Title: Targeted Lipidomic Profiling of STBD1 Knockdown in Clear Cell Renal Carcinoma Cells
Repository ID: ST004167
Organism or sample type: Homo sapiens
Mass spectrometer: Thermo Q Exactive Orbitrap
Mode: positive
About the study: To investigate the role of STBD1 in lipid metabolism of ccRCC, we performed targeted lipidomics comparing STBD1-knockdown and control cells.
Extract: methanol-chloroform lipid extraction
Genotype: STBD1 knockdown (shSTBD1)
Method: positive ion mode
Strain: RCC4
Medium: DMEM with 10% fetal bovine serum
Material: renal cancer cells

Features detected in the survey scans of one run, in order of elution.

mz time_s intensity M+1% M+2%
966.8847 1025 7.0e5 67 25
876.8386 1025 6.5e5 52 -
974.9103 1025 5.6e5 65 -
927.7786 1025 4.7e5 - -
989.8515 1025 3.9e5 64 -
659.5975 1025 3.7e5 - -
480.3088 1025 3.7e5 38 -
631.5656 1025 3.3e5 - -
963.9114 1025 3.3e5 - -
730.5743 1025 2.8e5 39 -
632.5697 1025 2.3e5 - -
1042.9730 1025 2.2e5 80 -
1000.9265 1025 2.1e5 - -
526.4320 1025 2.0e5 - -
833.7955 1025 1.8e5 - -
661.6135 1025 1.6e5 - -
255.1952 1025 7.3e4 - -
903.8562 1025 6.9e4 - -
694.5383 1025 6.4e4 - -
471.4525 1025 6.1e4 - -
285.2059 1025 6.0e4 - -
392.2880 1025 5.8e4 - -
234.2214 1025 4.6e4 - -
367.3361 1025 4.5e4 - -
563.5049 1025 4.4e4 - -
213.1120 1025 4.4e4 - -
270.2426 1025 3.7e4 - -
964.9262 1026 8.9e5 80 21
577.5554 1026 8.9e5 43 -
551.5399 1026 8.1e5 35 -
922.8756 1026 8.0e5 55 -
950.9090 1026 7.2e5 67 25
824.8068 1026 5.3e5 63 -
945.8248 1026 4.3e5 63 -
855.7775 1026 4.0e5 74 -
901.7620 1026 3.1e5 - -
341.3050 1026 2.8e5 - -
829.7625 1026 2.6e5 - -
667.6025 1026 1.6e5 - -
923.8419 1026 1.5e5 - -
